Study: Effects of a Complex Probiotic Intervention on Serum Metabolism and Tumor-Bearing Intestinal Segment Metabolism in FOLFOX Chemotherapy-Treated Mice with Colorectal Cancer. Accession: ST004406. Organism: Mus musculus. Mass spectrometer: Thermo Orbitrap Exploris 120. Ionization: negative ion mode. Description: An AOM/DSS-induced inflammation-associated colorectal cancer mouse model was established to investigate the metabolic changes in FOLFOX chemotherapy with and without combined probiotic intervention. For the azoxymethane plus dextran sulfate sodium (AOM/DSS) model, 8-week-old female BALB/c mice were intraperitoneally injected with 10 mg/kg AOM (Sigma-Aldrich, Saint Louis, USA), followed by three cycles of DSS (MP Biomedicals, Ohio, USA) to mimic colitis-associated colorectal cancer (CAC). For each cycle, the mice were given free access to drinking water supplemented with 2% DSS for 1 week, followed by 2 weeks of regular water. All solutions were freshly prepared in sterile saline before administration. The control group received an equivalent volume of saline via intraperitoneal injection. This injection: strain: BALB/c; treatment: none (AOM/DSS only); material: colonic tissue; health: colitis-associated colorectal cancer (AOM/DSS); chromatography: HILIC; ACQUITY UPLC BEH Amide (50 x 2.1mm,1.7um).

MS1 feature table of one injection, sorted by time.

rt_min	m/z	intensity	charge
3.73	147.029	5.0e5	-
3.73	387.025	1.6e5	-
3.73	400.035	1.1e5	-
3.75	378.053	7.2e5	-
3.75	425.129	3.8e5	-
3.75	460.057	2.3e5	-
3.75	236.029	2.3e5	-
3.75	135.980	2.0e5	-
3.75	227.043	1.8e5	-
3.75	394.027	1.7e5	-
3.75	507.132	1.6e5	-
3.75	533.088	1.5e5	-
3.75	312.025	1.5e5	-
3.75	640.185	1.4e5	-
3.75	389.130	1.2e5	-
3.75	409.161	1.1e5	-
3.75	549.061	7.2e4	-
3.75	241.046	7.0e4	-
3.76	299.025	9.8e5	1
3.76	405.064	8.7e5	1
3.76	451.085	6.3e5	-
3.76	389.096	5.4e5	-
3.76	403.147	4.0e5	-
3.76	429.103	3.4e5	-
3.76	399.057	3.1e5	1
3.76	411.078	2.5e5	-
3.76	620.120	2.5e5	-
3.76	421.038	2.3e5	-
3.76	487.069	2.2e5	-
3.76	468.060	2.0e5	-
3.76	334.007	1.5e5	-
3.76	503.042	1.5e5	-
3.76	314.096	1.2e5	-
3.76	558.132	1.2e5	-
3.76	467.058	1.1e5	-
3.76	316.053	1.1e5	-
3.76	261.072	1.0e5	-
3.76	230.066	9.3e4	-
3.76	427.051	9.3e4	-
3.76	536.063	8.8e4	-
3.76	484.035	7.8e4	-
3.77	237.036	9.8e5	-
3.77	128.035	9.6e5	1
3.77	228.048	7.1e5	1
3.77	359.043	7.0e5	1
3.77	343.075	6.8e5	-
3.77	102.056	5.9e5	-
3.77	256.044	5.0e5	-
3.77	253.004	4.4e5	-
3.77	353.036	4.0e5	-
3.77	365.057	3.7e5	-
3.77	375.017	3.5e5	-
3.77	331.054	3.4e5	-
3.77	574.100	3.3e5	-
3.77	151.056	2.6e5	-
3.77	228.036	2.4e5	-
3.77	528.080	2.4e5	-
3.77	381.030	2.4e5	-
3.77	552.118	2.3e5	-
3.77	596.083	2.2e5	-
3.77	327.107	2.1e5	-
3.77	234.062	2.1e5	-
3.77	422.040	2.1e5	-
3.77	134.049	2.0e5	-
3.77	580.113	1.9e5	-
3.77	244.013	1.9e5	-
3.77	184.001	1.7e5	-
3.77	107.066	1.7e5	-
3.77	590.073	1.6e5	-
3.77	441.046	1.6e5	-
3.77	246.996	1.6e5	-
3.77	506.098	1.5e5	-
3.77	160.024	1.5e5	-
3.77	259.018	1.5e5	-
3.77	490.042	1.4e5	-
3.77	534.094	1.3e5	-
3.77	544.053	1.3e5	-
3.77	512.112	1.3e5	-
3.77	550.064	1.2e5	-
3.77	326.015	1.2e5	-
3.77	522.071	1.1e5	-
3.77	463.032	1.1e5	-
3.77	244.022	1.0e5	-
3.77	438.014	9.5e4	-
3.77	324.092	9.4e4	-
3.77	245.970	9.3e4	-
3.77	349.089	9.1e4	-
3.77	459.996	8.8e4	-
3.77	428.053	8.6e4	-
3.77	147.042	8.2e4	-
3.77	447.060	7.8e4	-
3.77	450.035	7.5e4	-
3.77	404.103	7.5e4	-
3.77	300.080	7.1e4	-
3.77	417.010	6.8e4	-
3.77	572.047	6.7e4	-
3.78	266.004	7.6e5	1
3.78	332.033	5.3e5	1
3.78	304.060	4.9e5	1
3.78	136.964	3.1e5	-
3.78	348.007	2.4e5	-
3.78	272.017	2.1e5	-
3.78	268.978	1.8e5	-
3.78	457.021	1.6e5	-
3.78	335.007	1.6e5	-
3.78	338.047	1.5e5	-
3.78	310.038	1.5e5	-
3.78	287.985	1.5e5	-
3.78	241.011	1.4e5	-
3.78	444.022	1.2e5	-
3.78	290.022	9.5e4	-
3.78	354.020	8.4e4	-
3.78	281.978	7.3e4	-
3.79	229.011	4.9e5	-
3.79	414.035	1.5e5	-
3.79	392.041	1.1e5	-
3.79	350.981	1.1e5	-
3.79	387.999	9.9e4	-
3.79	408.019	8.6e4	-
3.79	474.044	6.8e4	-
3.80	331.042	6.6e5	1
3.80	388.108	2.0e5	-
3.80	335.066	1.2e5	-
3.80	247.093	1.1e5	-
3.80	430.009	1.1e5	-
3.80	305.996	7.1e4	-
3.81	301.064	6.5e5	-
3.81	323.046	2.9e5	-
3.81	203.030	2.3e5	-
3.81	345.028	2.0e5	-
3.81	307.079	1.8e5	-
3.81	339.021	1.3e5	-
3.81	361.003	1.3e5	-
3.81	189.012	1.1e5	-
3.81	369.066	1.1e5	-
3.81	258.046	1.0e5	-
3.81	329.060	8.1e4	-
3.81	240.035	8.0e4	-
3.81	284.029	7.8e4	-
3.81	325.113	7.7e4	-
3.81	317.038	7.4e4	-
3.81	317.026	7.1e4	-
3.83	196.985	4.3e5	-
3.83	214.995	2.6e5	-
3.83	372.025	1.1e5	-
3.83	443.007	6.9e4	-
3.84	287.049	9.9e5	1
3.84	251.988	6.2e5	1
3.84	318.017	4.7e5	1
3.84	318.058	3.8e5	-
3.84	214.033	3.7e5	-
3.84	309.030	3.2e5	-
3.84	238.989	2.7e5	-
3.84	382.099	2.5e5	-
3.84	331.013	2.4e5	-
3.84	236.004	2.4e5	-
3.84	273.037	2.0e5	-
3.84	400.020	1.5e5	-
3.84	320.993	1.5e5	-
3.84	346.986	1.5e5	1
3.84	415.994	1.4e5	-
3.84	325.005	1.4e5	-
3.84	296.023	1.4e5	-
3.84	303.023	1.3e5	-
3.84	336.966	1.1e5	-
3.84	317.074	1.1e5	-
3.84	378.026	1.1e5	-
3.84	288.032	9.6e4	-
3.84	232.981	8.3e4	-
3.84	394.002	8.2e4	-
3.84	428.990	8.0e4	-
3.84	276.007	7.3e4	-
3.84	373.984	7.1e4	-
3.84	413.015	6.9e4	-
3.85	154.012	4.2e5	-
3.85	333.991	2.7e5	-
3.85	214.020	2.4e5	-
3.85	300.048	2.4e5	1
3.85	365.030	2.2e5	-
3.85	349.053	1.6e5	-
3.85	229.998	1.4e5	-
3.85	273.970	1.2e5	-
3.85	254.963	1.1e5	-
3.85	312.000	1.1e5	-
3.85	402.997	8.7e4	-
3.86	115.003	9.0e5	1
3.86	322.066	5.1e5	-
3.86	373.100	3.9e5	-
3.86	303.059	3.8e5	-
3.86	395.082	3.0e5	-
3.86	404.069	2.9e5	-
3.86	338.040	2.4e5	-
3.86	417.064	2.1e5	-
3.86	420.042	1.2e5	-
3.86	241.022	9.3e4	-
3.86	247.970	9.2e4	-
3.86	286.032	8.7e4	-
3.86	160.061	8.4e4	-
3.86	486.071	7.4e4	-
3.86	476.003	7.2e4	-
3.87	217.082	4.8e5	-
3.87	217.991	2.7e5	-
3.89	346.055	3.0e5	-
3.90	219.999	7.6e5	-
3.90	302.001	3.7e5	-
3.90	353.035	2.5e5	-
3.90	282.994	2.4e5	-
3.90	317.975	2.2e5	-
3.90	211.012	1.6e5	-
3.90	238.869	1.6e5	-
3.90	375.017	1.4e5	-
3.90	235.973	1.2e5	-
3.90	332.110	7.5e4	-
3.91	240.870	2.2e5	-
3.91	237.870	1.4e5	-
3.91	234.871	1.3e5	-
3.91	242.872	9.9e4	-
3.91	162.939	9.4e4	-
3.91	255.107	9.0e4	-
3.91	236.870	8.8e4	-
3.91	239.870	8.6e4	-
3.91	340.923	6.9e4	-
3.92	233.077	5.8e5	-
3.92	274.103	3.7e5	-
3.92	299.005	2.7e5	-
3.92	463.009	1.1e5	-
3.92	255.059	9.8e4	-
3.92	360.988	9.6e4	-
3.92	298.931	6.8e4	-
3.93	295.993	3.9e5	-
3.93	362.022	2.8e5	-
3.93	377.997	2.8e5	-
3.93	203.022	2.2e5	-
3.93	202.035	2.0e5	-
3.93	413.057	2.0e5	-
3.93	328.058	1.9e5	-
3.93	364.997	1.8e5	-
3.93	399.979	1.5e5	-
3.93	444.026	1.5e5	-
3.93	272.088	1.3e5	-
3.93	435.039	1.3e5	-
3.93	356.170	1.2e5	-
3.93	244.007	9.8e4	-
3.93	460.000	9.7e4	-
3.93	274.975	7.7e4	-
3.95	343.015	2.8e5	-
3.95	219.061	2.4e5	-
3.95	539.065	1.5e5	-
3.95	380.971	1.2e5	-
3.95	370.015	1.1e5	-
3.95	323.027	1.1e5	-
3.95	517.083	1.1e5	-
3.95	422.030	1.0e5	-
3.95	237.950	9.7e4	-
3.95	561.047	8.5e4	-
3.95	340.027	7.7e4	-
3.95	438.008	7.4e4	-
3.96	306.076	9.1e5	-
3.96	353.076	8.9e5	1
3.96	375.058	2.5e5	-
3.96	226.011	2.4e5	-
3.96	154.947	2.4e5	-
3.96	244.022	2.2e5	-
3.96	320.055	1.8e5	-
3.96	560.139	9.2e4	-
3.97	343.068	5.1e5	-
3.97	313.930	4.3e5	-
3.97	172.957	3.5e5	-
3.97	278.000	2.5e5	-
3.97	381.007	1.8e5	-
3.97	359.042	1.4e5	-
3.97	307.114	1.3e5	-
3.97	247.989	1.3e5	-
3.97	425.071	1.0e5	-
3.97	441.047	6.9e4	-
3.97	244.141	6.8e4	-
3.98	203.067	3.2e5	-
3.98	260.088	2.7e5	-
3.98	385.029	2.0e5	-
3.98	367.018	1.5e5	-
3.98	331.042	1.1e5	-
3.99	236.987	9.1e5	-
3.99	314.964	7.7e5	-
3.99	262.954	3.8e5	-
3.99	257.006	2.5e5	-
3.99	235.991	2.2e5	-
3.99	537.095	1.7e5	-
3.99	130.014	1.4e5	-
3.99	399.968	1.1e5	-
3.99	174.004	8.8e4	-
4.00	419.053	5.7e5	-
4.00	356.005	2.7e5	-
4.00	377.985	1.9e5	-
4.00	273.961	1.1e5	-
4.00	342.875	9.7e4	-
4.00	371.927	9.6e4	-
4.00	358.931	7.3e4	-
4.00	339.841	6.8e4	-
4.02	456.806	9.3e5	-
4.02	472.780	8.5e5	-
4.02	200.944	7.4e5	-
4.02	238.890	6.6e5	-
4.02	270.924	6.2e5	-
4.02	314.875	5.9e5	-
4.02	218.904	5.2e5	-
4.02	158.993	4.6e5	-
4.02	402.027	4.4e5	-
4.02	178.963	4.1e5	-
4.02	218.944	4.0e5	-
4.02	358.838	3.9e5	-
4.02	260.872	3.8e5	-
4.02	118.942	3.8e5	-
4.02	254.910	3.7e5	-
4.02	253.913	3.6e5	-
4.02	98.964	3.2e5	-
4.02	348.901	3.1e5	-
4.02	276.846	3.1e5	-
4.02	338.852	3.0e5	-
4.02	97.959	3.0e5	-
4.02	374.812	2.9e5	-
4.02	254.864	2.8e5	-
4.02	298.980	2.8e5	-
4.02	251.979	2.5e5	-
4.02	404.042	2.5e5	-
4.02	178.950	2.4e5	-
4.02	494.763	2.2e5	-
4.02	354.972	2.0e5	-
4.02	260.953	1.9e5	-
4.02	563.122	1.7e5	-
4.02	234.879	1.5e5	-
4.02	238.878	1.3e5	-
4.02	116.982	1.2e5	-
4.02	254.948	1.1e5	-
4.02	217.947	1.1e5	-
4.02	220.939	1.1e5	-
4.02	320.881	9.0e4	-
4.02	197.911	7.7e4	-
4.03	312.854	6.0e5	-
4.03	181.937	4.6e5	-
4.03	177.003	3.9e5	-
4.03	309.855	3.5e5	-
4.03	306.856	3.3e5	-
4.03	310.853	3.2e5	-
4.03	136.964	3.1e5	-
4.03	314.945	2.8e5	-
4.03	298.921	2.7e5	-
4.03	352.044	2.7e5	-
4.03	208.937	2.4e5	-
4.03	311.855	2.2e5	-
4.03	308.854	2.1e5	-
4.03	392.922	2.0e5	-
4.03	271.938	1.9e5	-
4.03	314.856	1.8e5	-
4.03	313.949	1.4e5	-
4.03	328.885	1.4e5	-
4.03	391.926	9.9e4	-
4.03	358.850	9.0e4	-
4.03	251.957	8.6e4	-
4.03	138.970	8.2e4	-
4.03	292.820	8.0e4	-
4.03	470.899	7.5e4	-
4.03	426.024	7.0e4	-
4.04	272.882	7.4e5	-
4.04	224.980	6.8e5	-
4.04	314.964	5.5e5	-
4.04	313.003	5.4e5	1
4.04	337.033	4.5e5	-
4.04	282.947	3.2e5	-
4.04	372.969	2.1e5	-
4.04	315.011	1.9e5	-
4.04	312.985	1.8e5	-
4.04	390.980	1.7e5	-
4.04	168.006	1.6e5	-
4.04	189.051	1.4e5	-
4.04	273.882	1.4e5	-
4.04	312.007	1.3e5	-
4.04	606.073	1.3e5	-
4.04	274.104	1.3e5	-
4.04	210.910	1.2e5	-
4.04	444.903	1.0e5	-
4.04	317.027	1.0e5	-
4.04	390.831	9.6e4	-
4.04	301.896	9.5e4	-
4.04	242.936	8.9e4	-
4.04	238.900	8.5e4	-
4.04	314.895	8.0e4	-
4.04	285.922	8.0e4	-
4.04	300.011	7.5e4	-
4.05	226.995	2.3e5	-
4.05	276.930	1.8e5	-
4.05	196.903	1.1e5	-
4.05	266.939	9.1e4	-
4.06	110.985	8.9e5	-
4.06	153.991	3.1e5	-
4.06	244.007	7.0e4	-
4.08	85.029	4.5e5	-
4.08	111.008	4.4e5	-
4.08	497.065	3.0e5	-
4.08	418.036	2.9e5	-
4.08	431.026	2.9e5	-
